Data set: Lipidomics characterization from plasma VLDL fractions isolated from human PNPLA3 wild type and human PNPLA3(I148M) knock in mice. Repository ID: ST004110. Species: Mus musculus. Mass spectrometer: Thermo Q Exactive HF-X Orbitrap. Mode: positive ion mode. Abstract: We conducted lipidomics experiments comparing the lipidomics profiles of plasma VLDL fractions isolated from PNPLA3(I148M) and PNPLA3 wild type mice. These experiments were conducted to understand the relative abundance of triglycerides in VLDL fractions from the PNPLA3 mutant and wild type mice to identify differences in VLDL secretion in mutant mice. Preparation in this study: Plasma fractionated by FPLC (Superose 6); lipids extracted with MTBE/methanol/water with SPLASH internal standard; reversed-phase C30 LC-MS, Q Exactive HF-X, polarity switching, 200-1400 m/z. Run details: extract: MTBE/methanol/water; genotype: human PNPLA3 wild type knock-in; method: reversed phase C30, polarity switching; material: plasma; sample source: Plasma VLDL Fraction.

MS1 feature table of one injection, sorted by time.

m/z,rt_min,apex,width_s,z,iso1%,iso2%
958.2700,17.00,2.0e5,3,-,-,-
221.1012,17.00,1.7e5,114,-,-,-
333.2397,17.00,1.5e5,46,-,-,-
381.1495,17.00,1.5e5,17,-,-,-
203.6732,17.00,1.4e5,7,-,-,-
760.6658,17.01,3.1e5,42,-,-,-
732.5910,17.01,2.5e5,7,-,-,-
725.6881,17.01,2.0e5,19,-,-,-
785.6881,17.01,1.6e5,24,-,-,-
203.6676,17.01,1.5e5,7,-,-,-
215.1754,17.01,1.5e5,12,-,-,-
824.6533,17.02,6.0e5,12,1,54,-
745.6564,17.02,4.1e5,16,1,55,-
203.4166,17.02,3.1e5,10,-,-,-
759.6734,17.02,2.7e5,13,-,-,-
203.4227,17.02,2.2e5,10,-,-,-
747.5234,17.02,1.9e5,46,-,-,-
258.1561,17.02,1.4e5,66,-,-,-
235.1914,17.02,1.4e5,12,-,-,-
337.1980,17.02,1.4e5,8,-,-,-
291.2537,17.02,1.4e5,78,-,-,-
743.6785,17.04,2.1e5,22,-,-,-
740.5784,17.04,1.8e5,39,-,-,-
542.4267,17.04,1.8e5,31,-,-,-
420.3316,17.04,1.8e5,9,-,-,-
408.3322,17.04,1.5e5,40,-,-,-
281.1598,17.04,1.5e5,19,-,-,-
751.6324,17.05,1.8e5,17,-,-,-
726.6114,17.05,1.8e5,122,-,-,-
372.2802,17.05,1.4e5,32,-,-,-
227.2117,17.05,1.4e5,31,-,-,-
279.1569,17.07,1.4e5,6,-,-,-
816.6485,17.08,5.3e5,19,1,55,-
770.6902,17.08,1.7e5,56,-,-,-
798.7200,17.08,1.6e5,12,-,-,-
339.2139,17.08,1.4e5,38,-,-,-
469.3933,17.10,2.3e5,166,-,-,-
257.1722,17.10,1.9e5,264,-,-,-
748.5219,17.10,1.6e5,27,-,-,-
297.1669,17.10,1.4e5,9,-,-,-
754.6963,17.11,1.8e5,8,-,-,-
297.2034,17.11,1.4e5,43,-,-,-
552.4779,17.13,4.2e5,12,1,49,-
729.6896,17.13,2.7e5,7,1,53,-
843.7659,17.13,1.9e5,5,-,-,-
239.0801,17.13,1.4e5,5,-,-,-
558.4886,17.14,4.8e5,12,1,33,-
961.8320,17.14,4.5e5,7,1,70,-
939.8493,17.14,3.6e5,9,1,69,-
727.6825,17.14,2.3e5,6,1,48,-
790.6323,17.16,5.9e5,12,1,62,-
623.5013,17.16,1.4e5,4,-,-,-
220.9345,17.16,1.4e5,8,-,-,-
370.3548,17.17,2.4e5,12,-,-,-
202.1437,17.17,1.4e5,7,-,-,-
810.6853,17.19,8.0e5,6,1,68,-
563.4437,17.19,4.9e5,12,1,39,-
549.4848,17.19,2.0e5,16,-,-,-
832.6631,17.19,1.7e5,4,-,-,-
381.1496,17.19,1.6e5,49,-,-,-
557.4459,17.22,1.5e5,27,-,-,-
282.1176,17.22,1.5e5,15,-,-,-
800.6524,17.23,3.9e5,14,1,61,-
283.2129,17.23,1.7e5,98,-,-,-
295.2242,17.23,1.6e5,31,-,-,-
809.6521,17.26,5.1e5,11,1,46,-
214.0499,17.26,2.0e5,330,-,-,-
333.2396,17.26,1.5e5,60,-,-,-
340.3322,17.26,1.4e5,19,-,-,-
513.4195,17.28,1.7e5,16,-,-,-
207.1492,17.28,1.4e5,12,-,-,-
966.2638,17.32,2.0e5,4,1,96,74
1146.3472,17.33,2.2e5,4,-,-,-
1145.3485,17.33,1.8e5,4,-,-,-
758.6066,17.35,5.1e5,7,1,48,-
293.1721,17.38,1.4e5,86,-,-,-
230.1238,17.41,3.9e5,377,-,-,-
456.4202,17.41,1.8e5,11,-,-,-
331.2091,17.41,1.5e5,22,-,-,-
338.2175,17.41,1.4e5,18,-,-,-
297.1671,17.42,1.6e5,51,-,-,-
231.1202,17.44,1.4e5,18,-,-,-
421.3518,17.45,1.4e5,82,-,-,-
816.7017,17.47,3.0e5,9,-,-,-
513.4199,17.47,1.6e5,39,-,-,-
689.6440,17.47,1.5e5,38,-,-,-
313.1983,17.48,1.9e5,93,-,-,-
215.1755,17.48,1.4e5,6,-,-,-
432.2806,17.50,1.6e5,140,-,-,-
578.5706,17.50,1.5e5,23,-,-,-
593.5982,17.51,4.0e5,6,1,41,-
615.5808,17.51,3.1e5,7,-,-,-
452.3582,17.57,1.4e5,93,-,-,-
233.0788,17.60,3.1e5,391,-,-,-
323.1826,17.60,2.0e5,126,-,-,-
534.5443,17.60,1.7e5,99,-,-,-
267.1568,17.60,1.6e5,321,-,-,-
258.1562,17.60,1.5e5,27,-,-,-
1048.3192,17.61,7.9e5,5,1,87,60
1022.3033,17.61,4.7e5,5,1,92,68
245.0641,17.61,2.6e5,5,-,-,-
245.3142,17.61,2.3e5,5,-,-,-
245.5637,17.61,2.0e5,4,-,-,-
827.7011,17.61,1.9e5,8,-,-,-
1001.2086,17.61,1.8e5,4,-,-,-
245.0721,17.61,1.8e5,4,-,-,-
245.3221,17.61,1.8e5,4,-,-,-
224.8309,17.61,1.8e5,37,-,-,-
277.0693,17.61,1.7e5,51,-,-,-
987.2282,17.61,1.7e5,4,-,-,-
1047.3218,17.63,4.9e5,5,-,-,-
1021.3059,17.63,2.3e5,5,-,-,-
295.2128,17.64,1.8e5,159,-,-,-
255.1450,17.64,1.4e5,94,-,-,-
476.3068,17.64,1.4e5,18,-,-,-
425.2873,17.66,2.2e5,313,-,-,-
338.2173,17.66,1.5e5,29,-,-,-
939.8495,17.67,7.2e5,8,1,71,-
956.8771,17.67,1.9e5,5,1,60,-
919.8808,17.70,2.0e5,5,-,-,-
291.2539,17.70,1.4e5,9,-,-,-
759.6741,17.75,1.4e5,23,-,-,-
343.1539,17.78,1.4e5,23,-,-,-
676.6034,17.79,3.2e5,7,1,55,-
265.0035,17.79,1.6e5,40,-,-,-
283.2129,17.82,1.5e5,22,-,-,-
503.4938,17.82,1.5e5,70,-,-,-
214.1802,17.82,1.4e5,23,-,-,-
281.1722,17.82,1.4e5,49,-,-,-
323.1453,17.84,1.6e5,58,-,-,-
679.6357,17.85,1.5e5,14,-,-,-
744.6734,17.85,1.5e5,35,-,-,-
239.0802,17.87,1.5e5,27,-,-,-
823.6671,17.88,1.5e5,9,-,-,-
1041.2840,17.89,1.5e5,4,-,-,-
564.5365,17.89,1.4e5,27,-,-,-
241.2023,17.92,3.5e5,339,-,-,-
798.6825,17.92,2.2e5,5,1,58,-
210.1795,17.92,2.1e5,365,-,-,-
339.1774,17.94,2.2e5,452,-,-,-
222.1348,17.94,1.5e5,67,-,-,-
293.2087,17.94,1.4e5,26,-,-,-
295.2243,17.95,1.4e5,28,-,-,-
744.5933,17.97,2.5e5,6,-,-,-
1026.9340,17.97,1.7e5,5,-,-,-
413.3238,17.97,1.5e5,24,-,-,-
1055.9458,17.98,5.1e5,7,1,71,-
452.3584,17.98,1.4e5,26,-,-,-
1011.9168,18.00,1.5e5,4,-,-,-
670.6098,18.01,5.1e5,5,1,38,-
630.6186,18.01,3.1e5,6,1,46,-
987.8461,18.03,1.4e5,4,-,-,-
204.1595,18.04,1.8e5,54,-,-,-
203.1504,18.04,1.4e5,28,-,-,-
563.5336,18.06,3.5e5,149,-,-,-
760.6223,18.10,2.2e5,7,-,-,-
291.2538,18.11,1.7e5,20,-,-,-
331.2091,18.11,1.6e5,88,-,-,-
390.2980,18.11,1.5e5,47,-,-,-
263.1866,18.11,1.4e5,24,-,-,-
1122.3389,18.13,6.0e5,6,1,112,86
1077.2275,18.13,2.5e5,4,-,-,-
1061.2462,18.13,2.2e5,4,-,-,-
263.5684,18.13,2.0e5,4,-,-,-
207.1492,18.13,1.6e5,12,-,-,-
245.1721,18.13,1.5e5,65,-,-,-
364.3055,18.13,1.4e5,19,-,-,-
1096.3229,18.14,3.5e5,6,1,105,76
1075.2282,18.14,2.8e5,4,-,-,-
264.0680,18.14,2.0e5,3,-,-,-
263.8184,18.14,2.0e5,4,-,-,-
351.3298,18.14,1.8e5,258,-,-,-
279.1575,18.14,1.5e5,33,-,-,-
282.1175,18.14,1.4e5,45,-,-,-
263.5771,18.14,1.4e5,3,-,-,-
1121.3406,18.16,3.6e5,6,-,-,-
224.8315,18.16,1.9e5,13,-,-,-
263.1492,18.16,1.5e5,64,-,-,-
476.3070,18.16,1.5e5,17,-,-,-
719.6469,18.17,3.7e5,13,1,59,-
714.6882,18.17,2.4e5,6,-,-,-
654.6395,18.17,2.3e5,4,-,-,-
297.2034,18.17,1.6e5,75,-,-,-
381.3403,18.17,1.6e5,12,-,-,-
758.5696,18.17,1.5e5,8,-,-,-
356.2853,18.19,2.0e5,185,-,-,-
644.5957,18.20,3.5e5,5,1,67,-
604.6033,18.20,2.8e5,5,-,-,-
605.5995,18.20,2.3e5,112,-,-,-
228.1457,18.20,1.5e5,18,-,-,-
372.2802,18.22,2.1e5,52,-,-,-
408.3323,18.22,1.6e5,38,-,-,-
243.0194,18.22,1.5e5,18,-,-,-
338.1079,18.22,1.4e5,57,-,-,-
619.5965,18.22,1.4e5,17,-,-,-
735.6382,18.23,1.7e5,48,-,-,-
496.3849,18.23,1.6e5,43,-,-,-
337.1604,18.23,1.5e5,64,-,-,-
533.5410,18.25,4.3e5,133,-,-,-
369.3507,18.25,1.7e5,18,-,-,-
497.4246,18.25,1.7e5,25,-,-,-
409.1982,18.25,1.5e5,18,-,-,-
668.6178,18.28,1.4e5,15,-,-,-
343.2457,18.28,1.4e5,8,-,-,-
770.6901,18.32,1.5e5,18,-,-,-
689.6437,18.32,1.5e5,82,-,-,-
221.1012,18.33,1.6e5,18,-,-,-
740.5786,18.33,1.5e5,16,-,-,-
240.1706,18.35,1.6e5,102,-,-,-
837.6828,18.36,3.2e5,11,1,59,-
297.1670,18.36,1.6e5,22,-,-,-
759.6734,18.36,1.4e5,18,-,-,-
215.1755,18.38,1.6e5,45,-,-,-
812.6986,18.39,4.2e5,5,1,64,-
414.2698,18.39,1.5e5,126,-,-,-
760.5821,18.41,1.4e5,7,-,-,-
452.3583,18.42,1.5e5,19,-,-,-
341.1570,18.44,1.6e5,51,-,-,-
408.3320,18.45,1.7e5,10,-,-,-
343.2455,18.45,1.6e5,18,-,-,-
373.1833,18.45,1.4e5,25,-,-,-
659.5138,18.47,1.6e5,26,-,-,-
1055.9446,18.48,6.5e5,7,1,77,33
1011.9170,18.48,2.3e5,7,1,77,-
1052.9476,18.48,2.2e5,5,-,-,-
1026.9313,18.50,3.1e5,8,1,76,-
307.1878,18.50,1.4e5,9,-,-,-
1025.9334,18.51,1.4e5,3,-,-,-
214.1802,18.55,1.7e5,128,-,-,-
420.3319,18.55,1.6e5,102,-,-,-
1195.3581,18.57,3.0e5,5,-,-,-
1155.3274,18.58,7.2e5,5,-,-,-
1181.3426,18.58,7.1e5,5,1,111,-
1196.3576,18.58,4.2e5,6,1,104,73
1170.3414,18.58,2.5e5,4,1,102,101
1151.2461,18.58,2.1e5,4,1,68,-
282.3226,18.58,1.9e5,4,-,-,-
1149.2468,18.58,1.9e5,3,1,95,-
309.1305,18.58,1.9e5,120,-,-,-
282.5722,18.58,1.7e5,4,-,-,-
282.0726,18.58,1.7e5,4,-,-,-
224.8314,18.58,1.7e5,33,-,-,-
409.2550,18.58,1.4e5,26,-,-,-
243.0194,18.60,1.4e5,11,-,-,-
205.0748,18.61,2.1e5,328,-,-,-
726.6112,18.61,1.8e5,67,-,-,-
283.0707,18.61,1.5e5,16,-,-,-
207.1493,18.61,1.4e5,15,-,-,-
286.2376,18.61,1.4e5,20,-,-,-
277.2020,18.61,1.4e5,18,-,-,-
549.5362,18.63,1.4e5,10,-,-,-
321.2643,18.64,1.5e5,17,-,-,-
222.1348,18.66,1.6e5,18,-,-,-
281.1596,18.66,1.5e5,75,-,-,-
343.1538,18.66,1.4e5,59,-,-,-
409.1983,18.66,1.4e5,11,-,-,-
636.6295,18.69,4.7e5,5,1,57,-
313.1983,18.69,1.5e5,9,-,-,-
748.5221,18.69,1.5e5,37,-,-,-
269.0646,18.70,3.1e5,474,-,-,-
513.4198,18.70,1.6e5,37,-,-,-
477.4782,18.71,1.5e5,10,-,-,-
243.1564,18.79,2.3e5,105,-,-,-
282.1175,18.79,1.5e5,78,-,-,-
265.1325,18.80,1.5e5,49,-,-,-
829.7172,18.83,2.0e5,10,1,72,-
343.2455,18.83,1.4e5,30,-,-,-
647.5602,18.85,1.5e5,6,-,-,-
252.1448,18.88,1.6e5,323,-,-,-
266.1475,18.88,1.5e5,52,-,-,-
365.1924,18.89,1.5e5,28,-,-,-
229.1048,18.89,1.4e5,27,-,-,-
888.7081,18.91,1.7e5,6,1,90,-
476.3070,18.91,1.5e5,6,-,-,-
964.7405,18.92,2.1e5,4,-,-,-
341.1117,18.92,1.4e5,19,-,-,-
1014.7554,18.94,2.5e5,4,1,59,-
291.2538,18.94,1.5e5,100,-,-,-
838.6934,18.95,1.5e5,4,-,-,-
294.9389,18.97,1.9e5,193,-,-,-
740.5786,18.97,1.5e5,59,-,-,-
429.3189,18.98,1.4e5,28,-,-,-
246.1203,19.01,1.6e5,47,-,-,-
679.6355,19.01,1.5e5,23,-,-,-
241.0696,19.01,1.5e5,70,-,-,-
277.0694,19.03,1.4e5,12,-,-,-
279.1576,19.07,1.4e5,11,-,-,-
672.6268,19.10,5.8e5,5,1,42,-
632.6346,19.10,4.0e5,6,-,-,-
341.2661,19.12,3.7e5,297,-,-,-
315.1775,19.12,3.3e5,299,-,-,-
409.3121,19.12,3.1e5,137,-,-,-
633.6340,19.12,2.7e5,11,-,-,-
945.6954,19.13,5.8e5,6,1,64,-
864.7082,19.13,3.6e5,11,1,56,-
257.1360,19.13,1.7e5,122,-,-,-
293.1721,19.13,1.7e5,60,-,-,-
1011.7778,19.13,1.6e5,4,-,-,-
751.6329,19.13,1.5e5,34,-,-,-
510.4032,19.13,1.4e5,17,-,-,-
766.7171,19.15,1.5e5,5,-,-,-
744.6738,19.15,1.5e5,15,-,-,-
496.3850,19.15,1.5e5,37,-,-,-
721.5857,19.16,8.0e5,119,1,54,-
990.7555,19.16,7.7e5,6,1,91,38
1040.7706,19.18,2.4e5,4,1,73,-
914.7243,19.18,2.3e5,7,1,76,-
995.7110,19.18,2.0e5,5,-,-,-
313.1619,19.18,1.8e5,181,-,-,-
224.1502,19.18,1.7e5,199,-,-,-
1017.8942,19.21,2.9e5,7,1,89,-
219.1450,19.21,2.3e5,356,-,-,-
996.9150,19.21,2.1e5,4,-,-,-
995.9123,19.21,2.1e5,8,-,-,-
338.1080,19.22,1.4e5,25,-,-,-
288.9220,19.24,1.5e5,9,-,-,-
258.1561,19.25,1.5e5,20,-,-,-
392.2879,19.25,1.4e5,12,-,-,-
399.3083,19.27,4.4e5,318,-,-,-
265.2386,19.27,2.2e5,378,-,-,-
216.1457,19.27,1.4e5,6,-,-,-
796.6329,19.28,2.4e5,5,-,-,-
510.4030,19.28,1.4e5,5,-,-,-
970.8958,19.28,1.4e5,8,-,-,-
817.6111,19.30,7.7e5,6,1,65,20
795.6295,19.30,2.7e5,5,-,-,-
883.6928,19.30,2.1e5,4,-,-,-
299.1098,19.31,4.6e5,362,-,-,-
235.1552,19.31,2.6e5,203,-,-,-
283.2244,19.33,2.7e5,383,-,-,-
735.6380,19.33,1.5e5,83,-,-,-
483.2720,19.33,1.4e5,16,-,-,-
281.1722,19.36,1.6e5,106,-,-,-
224.1502,19.36,1.5e5,28,-,-,-
542.4268,19.37,1.7e5,134,-,-,-
321.2036,19.37,1.6e5,49,-,-,-
672.5262,19.37,1.4e5,12,-,-,-
1037.7930,19.38,5.4e5,5,1,70,-
921.6952,19.38,3.5e5,12,1,62,-
248.1868,19.38,1.7e5,67,-,-,-
679.6354,19.38,1.7e5,37,-,-,-
1071.9403,19.38,1.6e5,12,-,-,-
895.6793,19.38,1.6e5,7,-,-,-
987.7781,19.38,1.4e5,3,-,-,-
890.7241,19.40,5.6e5,11,1,54,-
561.5723,19.40,3.8e5,89,-,-,-
591.5650,19.40,2.9e5,106,-,-,-
1021.7263,19.40,2.5e5,5,1,69,-
266.1728,19.40,2.4e5,190,-,-,-
213.1710,19.40,1.9e5,254,-,-,-
617.6349,19.40,1.5e5,31,-,-,-
240.1899,19.40,1.5e5,25,-,-,-
337.1605,19.40,1.5e5,33,-,-,-
766.7175,19.40,1.4e5,13,-,-,-
705.5912,19.41,2.2e5,227,-,-,-
268.1762,19.41,2.2e5,92,-,-,-
244.1405,19.41,1.6e5,53,-,-,-
241.0957,19.43,2.6e5,131,-,-,-
340.3322,19.43,1.5e5,88,-,-,-
229.1048,19.43,1.4e5,34,-,-,-
209.1649,19.43,1.4e5,33,-,-,-
986.8902,19.44,2.9e5,136,-,-,-
321.2643,19.44,1.8e5,40,-,-,-
770.6906,19.44,1.7e5,68,-,-,-
408.3323,19.44,1.5e5,72,-,-,-
744.6748,19.44,1.5e5,17,-,-,-
327.1776,19.47,2.1e5,105,-,-,-
297.2035,19.47,1.5e5,26,-,-,-
343.2458,19.47,1.4e5,27,-,-,-
443.1831,19.49,3.2e5,134,-,-,-
212.1758,19.49,1.4e5,17,-,-,-
549.5365,19.50,1.5e5,8,-,-,-
267.1930,19.50,1.4e5,7,-,-,-
301.1262,19.50,1.4e5,15,-,-,-
369.3511,19.52,2.9e5,40,-,-,-
840.7086,19.52,2.0e5,12,-,-,-
369.2977,19.53,2.3e5,181,-,-,-
204.1239,19.53,1.4e5,5,-,-,-
659.6047,19.55,2.0e5,209,-,-,-
341.1118,19.55,1.8e5,22,-,-,-
381.1495,19.55,1.7e5,107,-,-,-
331.2092,19.56,1.7e5,27,-,-,-
341.1569,19.58,1.5e5,29,-,-,-
258.1561,19.58,1.4e5,10,-,-,-
207.1493,19.58,1.4e5,9,-,-,-
963.6850,19.59,3.3e5,5,1,73,-
223.1917,19.59,3.3e5,279,-,-,-
325.1616,19.59,2.6e5,347,-,-,-
309.1306,19.59,2.4e5,28,-,-,-
452.3582,19.59,1.9e5,82,-,-,-
309.2034,19.59,1.9e5,247,-,-,-
323.1825,19.59,1.5e5,35,-,-,-
659.5138,19.59,1.5e5,18,-,-,-
1063.8092,19.61,6.9e5,6,1,91,37
443.3344,19.61,3.2e5,256,-,-,-
1013.7007,19.61,3.0e5,6,1,59,-
871.6794,19.61,2.5e5,12,-,-,-
337.2344,19.61,2.0e5,127,-,-,-
248.1869,19.61,1.9e5,32,-,-,-
221.1012,19.61,1.9e5,98,-,-,-
